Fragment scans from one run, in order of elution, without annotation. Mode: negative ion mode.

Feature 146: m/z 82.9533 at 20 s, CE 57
(66.958,13%)
(82.953,100%)

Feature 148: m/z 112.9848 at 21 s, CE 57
(68.995,100%)
(112.985,2%)

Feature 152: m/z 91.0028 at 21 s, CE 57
(61.112,85%)
(63.603,100%)
(67.107,99%)

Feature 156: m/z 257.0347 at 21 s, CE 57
(79.956,100%)
(257.035,21%)

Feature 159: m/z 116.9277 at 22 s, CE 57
(82.533,2%)
(99.925,70%)
(100.926,4%)
(116.928,100%)

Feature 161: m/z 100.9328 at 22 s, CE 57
(62.087,81%)
(84.034,69%)
(100.933,100%)

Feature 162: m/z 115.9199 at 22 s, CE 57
(69.044,7%)
(70.041,6%)
(99.925,58%)
(115.920,100%)

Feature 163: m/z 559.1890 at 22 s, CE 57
(52.601,57%)
(60.861,54%)
(77.642,60%)
(96.207,61%)
(109.986,54%)
(114.794,58%)
(115.250,55%)
(228.554,64%)
(267.672,64%)
(299.015,100%)
(473.171,70%)

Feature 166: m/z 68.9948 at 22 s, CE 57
(68.995,100%)

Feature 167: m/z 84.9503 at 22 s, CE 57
(52.921,2%)
(54.904,2%)
(68.955,11%)
(84.950,100%)

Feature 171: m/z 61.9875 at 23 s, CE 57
(61.987,100%)
(65.970,2%)
(103.638,2%)
(104.428,2%)
(137.029,2%)
(402.992,3%)

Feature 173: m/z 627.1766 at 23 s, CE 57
(68.995,46%)
(74.969,35%)
(75.090,42%)
(112.985,100%)
(234.811,41%)
(244.293,42%)
(251.041,38%)
(296.085,37%)
(359.054,46%)
(385.761,46%)
(533.070,47%)

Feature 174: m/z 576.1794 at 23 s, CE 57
(61.987,100%)
(107.851,67%)
(140.991,73%)
(484.042,69%)

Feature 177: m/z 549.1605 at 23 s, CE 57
(70.477,100%)
(105.523,88%)
(215.296,94%)
(260.639,91%)
(382.838,90%)
(475.699,91%)

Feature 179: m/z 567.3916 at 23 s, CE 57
(64.474,85%)
(66.869,87%)
(85.332,89%)
(97.957,88%)
(102.777,85%)
(133.603,93%)
(211.345,96%)
(325.024,90%)
(512.122,100%)

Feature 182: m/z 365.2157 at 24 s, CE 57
(83.000,19%)
(89.993,17%)
(148.053,70%)
(179.016,17%)
(180.042,100%)
(365.213,33%)

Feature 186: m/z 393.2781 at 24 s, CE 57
(56.774,80%)
(71.260,86%)
(75.813,98%)
(168.600,96%)
(203.915,98%)
(303.390,100%)
(381.993,91%)
(391.665,98%)

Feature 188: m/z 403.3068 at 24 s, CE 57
(84.009,81%)
(104.937,100%)
(164.874,86%)
(382.684,94%)

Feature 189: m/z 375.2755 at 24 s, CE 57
(57.143,67%)
(72.000,75%)
(84.005,82%)
(287.953,73%)
(299.565,100%)

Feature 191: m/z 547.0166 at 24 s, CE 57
(73.061,100%)
(109.097,88%)
(112.043,90%)
(153.030,91%)
(268.182,79%)
(275.198,92%)

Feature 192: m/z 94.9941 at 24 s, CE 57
(72.353,14%)
(94.994,100%)

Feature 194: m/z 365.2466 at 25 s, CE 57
(54.619,87%)
(55.107,90%)
(79.575,100%)
(123.859,97%)
(134.784,86%)
(140.724,100%)
(165.989,91%)
(195.429,96%)

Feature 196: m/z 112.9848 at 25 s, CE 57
(68.995,100%)
(112.985,3%)

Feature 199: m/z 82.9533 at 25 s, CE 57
(66.958,12%)
(82.953,100%)

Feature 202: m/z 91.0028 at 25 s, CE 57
(66.431,99%)
(75.819,100%)

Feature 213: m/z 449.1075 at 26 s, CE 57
(54.529,92%)
(57.381,80%)
(76.324,75%)
(77.026,76%)
(90.572,91%)
(129.737,90%)
(176.241,82%)
(187.757,86%)
(192.471,91%)
(235.681,100%)
(263.697,91%)

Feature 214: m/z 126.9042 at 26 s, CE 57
(63.961,3%)
(79.956,54%)
(80.964,29%)
(126.904,100%)

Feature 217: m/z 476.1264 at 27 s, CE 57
(61.987,100%)
(82.171,8%)
(95.829,9%)
(141.781,8%)
(257.514,10%)
(379.616,10%)
(461.976,9%)

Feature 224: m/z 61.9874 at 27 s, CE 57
(61.987,100%)

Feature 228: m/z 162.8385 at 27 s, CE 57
(92.995,4%)
(118.992,4%)
(147.089,2%)
(162.839,100%)

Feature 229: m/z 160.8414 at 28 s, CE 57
(62.082,2%)
(79.956,7%)
(116.928,3%)
(149.937,2%)
(160.842,100%)

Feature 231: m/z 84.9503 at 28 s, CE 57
(52.960,1%)
(68.955,11%)
(84.950,100%)

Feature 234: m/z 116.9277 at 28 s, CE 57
(73.028,8%)
(99.925,78%)
(100.925,2%)
(116.928,100%)

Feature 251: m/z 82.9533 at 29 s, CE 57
(66.958,12%)
(82.953,100%)

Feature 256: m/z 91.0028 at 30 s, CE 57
(71.044,100%)
(86.451,100%)

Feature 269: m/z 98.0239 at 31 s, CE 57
(56.946,15%)
(74.995,16%)
(89.515,17%)
(98.024,100%)

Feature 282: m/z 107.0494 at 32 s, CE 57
(63.885,1%)
(107.049,100%)

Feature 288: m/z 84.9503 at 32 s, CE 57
(52.960,1%)
(68.955,12%)
(69.034,1%)
(84.950,100%)

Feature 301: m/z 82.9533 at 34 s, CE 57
(66.958,12%)
(82.953,100%)

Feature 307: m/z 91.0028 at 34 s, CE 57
(66.038,100%)
(72.859,94%)
(74.057,94%)
(75.577,93%)
(78.881,95%)

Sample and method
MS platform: Thermo Q Exactive HF hybrid Orbitrap
This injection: run type: medium control; material: bacterial growth medium; medium: Brain Heart Infusion; treatment: Flecainidehydrochloride; dose: 20 µM
Data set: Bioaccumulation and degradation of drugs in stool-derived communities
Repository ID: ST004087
